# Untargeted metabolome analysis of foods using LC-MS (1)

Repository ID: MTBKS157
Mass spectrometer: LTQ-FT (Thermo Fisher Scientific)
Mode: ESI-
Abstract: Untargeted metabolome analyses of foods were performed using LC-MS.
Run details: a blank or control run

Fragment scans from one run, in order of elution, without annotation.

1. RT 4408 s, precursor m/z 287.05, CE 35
-----
pic 242.11 / 3.59
pic 243.21 / 3.49
pic 251.12 / 100.00
pic 268.16 / 2.50
pic 269.22 / 8.62
pic 270.13 / 2.41
-----

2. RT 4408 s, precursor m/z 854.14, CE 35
-----
pic 557.20 / 3.13
pic 558.20 / 69.78
pic 559.16 / 57.62
pic 560.23 / 11.70
pic 602.59 / 19.29
pic 603.19 / 71.34
pic 604.04 / 32.45
pic 787.07 / 2.50
pic 809.26 / 100.00
pic 810.30 / 72.41
pic 811.20 / 3.26
-----

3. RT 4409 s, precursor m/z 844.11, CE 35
-----
pic 593.14 / 100.00
pic 594.16 / 31.79
-----

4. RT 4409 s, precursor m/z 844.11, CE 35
-----
pic 593.20 / 49.34
pic 594.27 / 100.00
pic 595.17 / 82.96
-----

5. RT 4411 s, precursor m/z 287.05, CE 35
-----
pic 242.38 / 6.56
pic 243.25 / 5.07
pic 251.12 / 100.00
pic 268.52 / 5.95
pic 269.19 / 16.41
pic 270.20 / 3.19
pic 271.22 / 3.27
-----

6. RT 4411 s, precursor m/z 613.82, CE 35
-----
pic 213.05 / 18.63
pic 236.68 / 34.23
pic 362.29 / 24.27
pic 415.34 / 20.46
pic 514.18 / 36.89
pic 525.56 / 16.37
pic 539.38 / 19.80
pic 541.69 / 16.80
pic 545.20 / 42.58
pic 567.05 / 22.73
pic 568.09 / 45.14
pic 592.60 / 69.68
pic 594.96 / 42.82
pic 595.87 / 100.00
-----

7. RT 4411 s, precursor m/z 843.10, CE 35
-----
pic 571.72 / 2.79
pic 593.12 / 100.00
pic 594.28 / 18.29
pic 802.23 / 2.23
-----

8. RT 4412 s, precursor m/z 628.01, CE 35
-----
pic 377.05 / 100.00
pic 586.15 / 2.76
pic 599.94 / 2.54
pic 608.98 / 2.13
-----

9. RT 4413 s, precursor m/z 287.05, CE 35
-----
pic 227.24 / 2.40
pic 241.24 / 2.26
pic 242.14 / 3.09
pic 243.27 / 2.77
pic 251.19 / 100.00
pic 268.06 / 5.70
pic 269.23 / 24.11
pic 270.09 / 2.37
-----

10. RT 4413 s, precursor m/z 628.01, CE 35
-----
pic 376.28 / 7.59
pic 377.02 / 100.00
pic 581.53 / 3.19
-----

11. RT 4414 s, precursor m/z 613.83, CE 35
-----
pic 304.87 / 30.69
pic 325.12 / 21.00
pic 361.07 / 23.60
pic 375.24 / 28.05
pic 402.49 / 29.61
pic 486.63 / 33.37
pic 489.34 / 21.02
pic 567.02 / 31.98
pic 568.25 / 63.48
pic 570.16 / 67.53
pic 591.16 / 63.48
pic 595.11 / 100.00
pic 596.39 / 61.23
pic 599.01 / 42.29
-----

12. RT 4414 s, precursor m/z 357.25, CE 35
-----
pic 241.23 / 2.86
pic 243.41 / 2.31
pic 269.42 / 4.67
pic 297.18 / 2.95
pic 299.43 / 4.62
pic 310.73 / 3.78
pic 312.60 / 2.03
pic 313.28 / 7.18
pic 321.18 / 3.21
pic 323.38 / 10.39
pic 339.30 / 100.00
pic 340.68 / 6.87
pic 341.44 / 7.00
-----

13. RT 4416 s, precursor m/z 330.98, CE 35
-----
pic 142.99 / 3.19
pic 180.77 / 3.84
pic 184.86 / 3.85
pic 220.88 / 3.82
pic 247.17 / 3.20
pic 259.12 / 9.36
pic 275.42 / 5.73
pic 279.16 / 2.60
pic 284.96 / 5.65
pic 290.84 / 4.71
pic 312.57 / 19.89
pic 313.38 / 100.00
pic 314.19 / 6.43
pic 315.12 / 7.05
-----

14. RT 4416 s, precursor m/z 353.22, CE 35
-----
pic 222.93 / 4.81
pic 241.08 / 3.02
pic 251.12 / 5.45
pic 259.28 / 5.98
pic 283.37 / 2.80
pic 285.34 / 4.39
pic 294.98 / 2.68
pic 306.93 / 2.97
pic 309.03 / 31.15
pic 317.15 / 5.83
pic 335.36 / 100.00
pic 336.55 / 2.87
pic 337.37 / 30.30
pic 352.99 / 3.44
-----

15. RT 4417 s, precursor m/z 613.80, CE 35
-----
pic 283.04 / 35.25
pic 287.01 / 40.04
pic 501.09 / 72.12
pic 514.37 / 36.33
pic 525.25 / 49.73
pic 545.39 / 100.00
pic 566.71 / 52.88
pic 567.45 / 42.85
pic 569.17 / 78.22
pic 578.10 / 35.28
pic 592.00 / 47.85
pic 595.35 / 75.68
pic 596.02 / 50.44
pic 597.94 / 52.64
-----

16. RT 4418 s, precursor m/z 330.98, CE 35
-----
pic 118.95 / 3.38
pic 139.22 / 5.94
pic 225.34 / 9.31
pic 235.06 / 8.40
pic 269.04 / 7.20
pic 270.60 / 4.52
pic 285.02 / 9.39
pic 286.19 / 4.35
pic 287.03 / 10.34
pic 303.14 / 3.86
pic 312.41 / 23.65
pic 313.31 / 100.00
pic 314.39 / 4.85
pic 315.41 / 4.33
-----

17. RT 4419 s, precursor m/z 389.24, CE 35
-----
pic 187.16 / 16.85
pic 247.27 / 22.68
pic 275.13 / 33.35
pic 289.23 / 32.01
pic 290.37 / 14.12
pic 303.37 / 15.67
pic 325.64 / 19.23
pic 327.26 / 12.54
pic 342.24 / 18.02
pic 343.39 / 14.89
pic 344.76 / 31.64
pic 353.38 / 20.97
pic 371.30 / 100.00
pic 372.41 / 26.32
-----

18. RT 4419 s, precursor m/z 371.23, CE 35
-----
pic 277.15 / 2.26
pic 283.05 / 2.24
pic 299.00 / 2.26
pic 312.21 / 3.10
pic 314.90 / 4.40
pic 325.30 / 10.21
pic 327.28 / 8.87
pic 335.25 / 3.56
pic 339.28 / 2.30
pic 343.13 / 2.23
pic 352.65 / 5.25
pic 353.30 / 100.00
pic 354.43 / 2.43
pic 355.26 / 3.74
-----

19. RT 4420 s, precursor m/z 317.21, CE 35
-----
pic 273.12 / 3.17
pic 299.24 / 100.00
pic 301.36 / 3.65
-----

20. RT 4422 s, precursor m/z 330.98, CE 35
-----
pic 234.94 / 8.62
pic 269.46 / 2.04
pic 287.15 / 2.47
pic 295.36 / 5.04
pic 297.30 / 3.70
pic 311.17 / 2.38
pic 312.20 / 9.18
pic 313.16 / 100.00
pic 313.91 / 6.81
pic 315.52 / 6.76
-----

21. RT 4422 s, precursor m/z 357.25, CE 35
-----
pic 186.98 / 2.47
pic 229.31 / 2.26
pic 255.17 / 2.54
pic 257.15 / 2.60
pic 297.47 / 9.12
pic 299.19 / 4.08
pic 301.46 / 3.24
pic 311.18 / 4.98
pic 313.18 / 4.94
pic 320.83 / 2.35
pic 323.35 / 8.62
pic 339.29 / 100.00
pic 340.82 / 4.83
pic 341.47 / 14.23
-----

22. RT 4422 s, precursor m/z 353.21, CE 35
-----
pic 258.54 / 3.52
pic 259.22 / 9.09
pic 262.95 / 2.27
pic 271.33 / 2.36
pic 307.34 / 4.17
pic 309.07 / 22.29
pic 317.33 / 4.09
pic 325.28 / 3.17
pic 335.26 / 100.00
pic 336.21 / 2.17
pic 337.37 / 24.67
-----

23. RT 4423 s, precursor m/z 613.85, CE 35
-----
pic 197.10 / 21.44
pic 244.60 / 32.32
pic 293.37 / 20.68
pic 327.45 / 26.37
pic 362.97 / 34.81
pic 482.13 / 21.20
pic 513.20 / 20.62
pic 560.25 / 39.72
pic 562.45 / 22.52
pic 567.16 / 35.79
pic 568.00 / 68.16
pic 571.18 / 96.88
pic 591.01 / 18.21
pic 595.28 / 100.00
-----

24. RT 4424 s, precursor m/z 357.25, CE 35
-----
pic 186.98 / 2.57
pic 199.10 / 2.30
pic 256.96 / 2.38
pic 271.04 / 2.12
pic 285.22 / 2.76
pic 299.24 / 3.44
pic 311.23 / 3.75
pic 313.19 / 2.86
pic 321.54 / 3.43
pic 323.30 / 10.02
pic 338.44 / 2.78
pic 339.30 / 100.00
pic 341.33 / 11.94
-----

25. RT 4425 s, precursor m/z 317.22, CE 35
-----
pic 299.21 / 100.00
pic 301.28 / 5.36
-----

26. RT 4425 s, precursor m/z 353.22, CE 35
-----
pic 257.21 / 2.44
pic 259.28 / 9.99
pic 283.21 / 2.20
pic 289.78 / 2.54
pic 291.21 / 2.57
pic 309.08 / 14.90
pic 310.16 / 4.04
pic 311.30 / 2.61
pic 317.36 / 3.43
pic 335.33 / 100.00
pic 336.47 / 4.22
pic 337.29 / 25.85
-----

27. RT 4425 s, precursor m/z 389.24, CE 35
-----
pic 170.85 / 8.91
pic 232.98 / 8.00
pic 261.17 / 12.81
pic 271.14 / 8.94
pic 275.22 / 7.24
pic 303.19 / 9.27
pic 311.42 / 6.84
pic 315.37 / 7.65
pic 333.11 / 6.81
pic 343.11 / 13.35
pic 345.18 / 9.82
pic 356.97 / 7.18
pic 371.28 / 100.00
pic 372.12 / 16.09
-----

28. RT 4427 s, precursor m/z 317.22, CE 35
-----
pic 299.23 / 100.00
pic 301.33 / 2.47
-----

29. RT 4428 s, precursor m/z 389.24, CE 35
-----
pic 202.95 / 6.01
pic 205.18 / 7.57
pic 243.16 / 11.96
pic 261.22 / 15.36
pic 275.45 / 6.29
pic 289.27 / 8.20
pic 301.40 / 7.06
pic 329.36 / 6.68
pic 343.14 / 13.50
pic 344.97 / 8.64
pic 345.72 / 11.46
pic 353.47 / 11.07
pic 371.22 / 100.00
pic 372.33 / 5.94
-----

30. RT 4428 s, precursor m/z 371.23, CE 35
-----
pic 282.91 / 3.50
pic 307.33 / 2.40
pic 309.22 / 4.27
pic 311.39 / 2.88
pic 313.21 / 2.15
pic 325.31 / 10.25
pic 327.16 / 10.31
pic 335.05 / 7.68
pic 339.46 / 2.33
pic 353.35 / 100.00
-----

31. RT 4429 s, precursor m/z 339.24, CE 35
-----
pic 183.08 / 19.59
pic 183.93 / 4.54
pic 197.08 / 5.11
pic 225.27 / 2.52
pic 244.07 / 2.14
pic 277.46 / 2.16
pic 279.19 / 2.18
pic 293.05 / 2.80
pic 295.35 / 10.39
pic 321.30 / 100.00
pic 322.18 / 4.38
pic 323.30 / 22.47
pic 324.37 / 2.13
pic 339.40 / 2.36
-----

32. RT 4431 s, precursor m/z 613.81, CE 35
-----
pic 260.93 / 61.33
pic 343.92 / 49.41
pic 431.81 / 30.10
pic 467.42 / 34.52
pic 469.39 / 34.55
pic 512.55 / 42.21
pic 520.27 / 86.47
pic 551.24 / 35.96
pic 554.69 / 33.98
pic 567.14 / 46.19
pic 568.16 / 76.42
pic 582.11 / 100.00
pic 595.34 / 91.16
pic 596.26 / 66.16
-----

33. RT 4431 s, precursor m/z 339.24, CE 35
-----
pic 182.99 / 25.71
pic 184.12 / 8.23
pic 197.05 / 2.95
pic 212.15 / 3.12
pic 243.28 / 2.44
pic 267.29 / 2.09
pic 275.58 / 3.38
pic 282.95 / 3.41
pic 291.07 / 4.79
pic 295.20 / 9.98
pic 303.26 / 4.92
pic 321.20 / 100.00
pic 323.20 / 9.64
pic 339.15 / 7.65
-----

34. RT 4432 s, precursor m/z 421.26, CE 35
-----
pic 186.97 / 19.04
pic 219.15 / 21.08
pic 325.12 / 75.10
pic 339.31 / 35.62
pic 341.30 / 45.90
pic 353.40 / 16.30
pic 357.16 / 67.29
pic 359.35 / 49.78
pic 362.95 / 23.29
pic 364.04 / 24.35
pic 374.97 / 53.96
pic 377.69 / 79.25
pic 403.24 / 100.00
pic 421.28 / 36.94
-----

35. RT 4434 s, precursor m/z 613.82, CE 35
-----
pic 241.02 / 27.08
pic 282.67 / 38.31
pic 372.65 / 30.40
pic 410.86 / 27.32
pic 457.21 / 22.49
pic 493.48 / 23.68
pic 511.18 / 25.27
pic 551.31 / 23.45
pic 563.26 / 30.57
pic 567.51 / 20.41
pic 577.07 / 55.96
pic 578.23 / 46.97
pic 595.30 / 100.00
pic 603.66 / 38.21
-----

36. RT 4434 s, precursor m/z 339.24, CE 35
-----
pic 183.05 / 32.57
pic 184.08 / 7.20
pic 197.90 / 6.00
pic 245.11 / 6.43
pic 275.67 / 3.86
pic 277.37 / 3.75
pic 289.29 / 3.95
pic 291.63 / 3.59
pic 293.07 / 5.03
pic 295.31 / 4.61
pic 311.42 / 3.56
pic 321.27 / 100.00
pic 322.26 / 4.02
pic 323.21 / 24.69
-----

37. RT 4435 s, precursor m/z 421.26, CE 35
-----
pic 268.85 / 39.26
pic 325.15 / 38.72
pic 339.27 / 47.36
pic 350.04 / 23.03
pic 353.13 / 40.11
pic 357.32 / 100.00
pic 361.28 / 16.72
pic 375.17 / 75.98
pic 376.61 / 12.84
pic 385.57 / 11.98
pic 388.42 / 12.78
pic 392.16 / 12.35
pic 402.65 / 26.20
pic 403.42 / 44.90
-----

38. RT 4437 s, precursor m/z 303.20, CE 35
-----
pic 285.22 / 100.00
pic 287.24 / 3.51
-----

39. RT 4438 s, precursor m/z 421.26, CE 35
-----
pic 154.99 / 7.60
pic 325.40 / 30.05
pic 327.23 / 6.24
pic 341.53 / 24.61
pic 354.23 / 6.70
pic 357.14 / 52.44
pic 358.15 / 6.35
pic 359.25 / 6.46
pic 361.43 / 7.76
pic 375.06 / 21.35
pic 385.15 / 13.73
pic 392.19 / 5.68
pic 403.26 / 100.00
pic 412.78 / 25.32
-----

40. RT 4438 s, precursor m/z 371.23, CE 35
-----
pic 255.33 / 2.25
pic 259.18 / 2.51
pic 310.94 / 2.21
pic 312.17 / 2.30
pic 313.23 / 2.11
pic 327.13 / 6.40
pic 329.07 / 2.93
pic 331.45 / 2.16
pic 337.26 / 7.22
pic 341.29 / 3.21
pic 345.14 / 2.57
pic 355.30 / 100.00
pic 357.17 / 15.81
-----

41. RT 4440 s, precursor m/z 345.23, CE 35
-----
pic 146.69 / 7.91
pic 157.10 / 4.42
pic 249.24 / 7.86
pic 255.03 / 6.80
pic 267.49 / 5.32
pic 280.97 / 5.80
pic 289.47 / 4.34
pic 299.05 / 6.10
pic 301.13 / 8.12
pic 302.13 / 4.44
pic 309.27 / 5.87
pic 312.68 / 4.24
pic 322.98 / 4.57
pic 327.17 / 100.00
-----

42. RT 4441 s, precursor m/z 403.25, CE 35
-----
pic 257.51 / 11.13
pic 309.18 / 14.32
pic 311.15 / 14.67
pic 313.33 / 26.20
pic 329.35 / 14.95
pic 350.90 / 12.29
pic 357.31 / 100.00
pic 359.21 / 78.42
pic 361.25 / 23.46
pic 367.31 / 15.20
pic 373.44 / 24.39
pic 374.93 / 15.20
pic 384.69 / 41.85
pic 385.50 / 28.76
-----

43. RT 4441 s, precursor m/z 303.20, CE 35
-----
pic 285.32 / 100.00
-----

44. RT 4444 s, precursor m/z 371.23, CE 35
-----
pic 227.13 / 2.17
pic 273.34 / 2.23
pic 287.04 / 5.70
pic 304.64 / 2.39
pic 311.36 / 2.75
pic 312.46 / 2.33
pic 327.32 / 5.44
pic 329.29 / 3.11
pic 332.57 / 2.18
pic 337.25 / 5.60
pic 339.22 / 2.15
pic 355.28 / 100.00
pic 356.14 / 2.42
pic 357.47 / 3.45
-----

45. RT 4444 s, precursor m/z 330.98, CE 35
-----
pic 197.21 / 4.07
pic 234.89 / 5.29
pic 251.31 / 4.35
pic 255.34 / 3.00
pic 268.22 / 3.20
pic 269.24 / 3.58
pic 284.35 / 7.99
pic 286.65 / 2.75
pic 287.32 / 7.62
pic 295.27 / 8.09
pic 312.36 / 9.55
pic 313.33 / 100.00
pic 314.37 / 3.56
pic 315.19 / 4.43
-----

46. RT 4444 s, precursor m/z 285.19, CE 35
-----
pic 92.82 / 2.24
pic 184.91 / 3.03
pic 223.14 / 4.14
pic 225.11 / 6.26
pic 241.22 / 63.72
pic 242.21 / 5.55
pic 249.29 / 4.38
pic 255.28 / 2.09
pic 257.38 / 2.17
pic 258.22 / 2.60
pic 267.17 / 100.00
pic 269.11 / 26.00
-----

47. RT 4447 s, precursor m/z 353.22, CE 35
-----
pic 165.12 / 2.49
pic 243.20 / 3.65
pic 259.40 / 13.06
pic 274.27 / 2.66
pic 282.91 / 4.29
pic 291.46 / 2.89
pic 307.28 / 3.59
pic 309.33 / 4.21
pic 317.59 / 3.11
pic 325.08 / 3.25
pic 335.36 / 100.00
pic 336.60 / 5.07
pic 337.36 / 13.85
pic 338.38 / 2.05
-----

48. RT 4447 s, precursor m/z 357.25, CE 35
-----
pic 243.15 / 3.03
pic 257.42 / 2.02
pic 263.23 / 2.45
pic 285.18 / 4.68
pic 295.29 / 3.10
pic 299.18 / 3.70
pic 310.94 / 2.20
pic 315.43 / 2.75
pic 321.52 / 2.02
pic 323.27 / 9.46
pic 339.36 / 100.00
pic 340.60 / 3.41
pic 341.29 / 19.25
-----

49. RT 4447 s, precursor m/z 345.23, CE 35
-----
pic 156.87 / 3.94
pic 249.17 / 8.59
pic 257.27 / 3.97
pic 265.26 / 11.87
pic 270.24 / 7.51
pic 273.31 / 3.90
pic 275.18 / 6.65
pic 281.09 / 4.07
pic 283.19 / 4.58
pic 285.51 / 7.54
pic 290.99 / 13.34
pic 300.98 / 21.61
pic 311.34 / 5.02
pic 327.25 / 100.00
-----

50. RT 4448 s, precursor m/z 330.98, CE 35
-----
pic 148.92 / 2.16
pic 197.03 / 3.47
pic 218.34 / 7.20
pic 234.89 / 7.59
pic 267.13 / 2.66
pic 285.20 / 5.02
pic 286.58 / 2.66
pic 312.31 / 9.54
pic 313.33 / 100.00
pic 314.32 / 6.30
pic 315.16 / 3.97
-----

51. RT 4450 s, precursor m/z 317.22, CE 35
-----
pic 299.33 / 100.00
pic 301.25 / 3.84
-----

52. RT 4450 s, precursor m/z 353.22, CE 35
-----
pic 130.91 / 2.01
pic 257.17 / 3.23
pic 259.26 / 8.17
pic 291.28 / 3.46
pic 309.01 / 4.14
pic 317.27 / 9.95
pic 335.24 / 100.00
pic 336.18 / 6.08
pic 337.14 / 14.90
-----

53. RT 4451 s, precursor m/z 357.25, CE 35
-----
pic 263.44 / 2.04
pic 270.95 / 3.18
pic 285.26 / 3.85
pic 295.16 / 2.11
pic 311.04 / 4.24
pic 313.10 / 6.20
pic 314.28 / 2.04
pic 323.30 / 6.38
pic 339.29 / 100.00
pic 341.32 / 13.23
-----

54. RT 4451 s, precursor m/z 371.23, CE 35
-----
pic 259.21 / 2.65
pic 283.25 / 2.01
pic 309.53 / 2.02
pic 311.13 / 5.78
pic 325.27 / 7.64
pic 327.46 / 3.93
pic 335.40 / 3.96
pic 353.31 / 100.00
pic 355.26 / 2.54
-----

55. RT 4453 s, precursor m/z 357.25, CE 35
-----
pic 201.19 / 3.74
pic 226.87 / 2.44
pic 283.36 / 3.05
pic 285.37 / 2.25
pic 295.48 / 2.50
pic 297.34 / 2.59
pic 298.96 / 3.67
pic 311.14 / 5.55
pic 313.21 / 4.92
pic 323.26 / 6.59
pic 325.25 / 3.56
pic 339.29 / 100.00
pic 339.99 / 2.61
pic 341.29 / 18.54
-----

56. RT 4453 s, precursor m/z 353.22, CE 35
-----
pic 182.99 / 4.60
pic 241.21 / 4.61
pic 259.21 / 22.56
pic 283.45 / 2.94
pic 284.78 / 2.70
pic 291.48 / 3.41
pic 297.39 / 2.60
pic 308.05 / 2.43
pic 309.30 / 16.55
pic 317.18 / 6.08
pic 319.28 / 2.43
pic 325.26 / 2.45
pic 335.21 / 100.00
pic 337.22 / 17.36
-----

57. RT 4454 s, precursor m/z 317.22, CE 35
-----
pic 299.24 / 100.00
-----

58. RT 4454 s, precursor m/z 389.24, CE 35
-----
pic 247.13 / 11.25
pic 261.13 / 18.40
pic 275.08 / 6.49
pic 281.31 / 8.24
pic 289.28 / 17.15
pic 303.28 / 8.68
pic 320.98 / 10.32
pic 329.41 / 10.96
pic 343.04 / 15.20
pic 345.39 / 7.75
pic 353.31 / 9.28
pic 371.20 / 100.00
pic 372.36 / 19.54
pic 373.37 / 11.88
-----

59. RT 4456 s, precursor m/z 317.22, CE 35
-----
pic 299.21 / 100.00
pic 301.17 / 4.47
-----

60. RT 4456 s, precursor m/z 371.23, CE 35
-----
pic 159.11 / 2.11
pic 277.73 / 2.14
pic 283.17 / 2.06
pic 301.43 / 2.83
pic 325.19 / 5.01
pic 327.08 / 2.30
pic 328.25 / 2.49
pic 335.45 / 2.09
pic 353.35 / 100.00
pic 355.43 / 2.08
-----
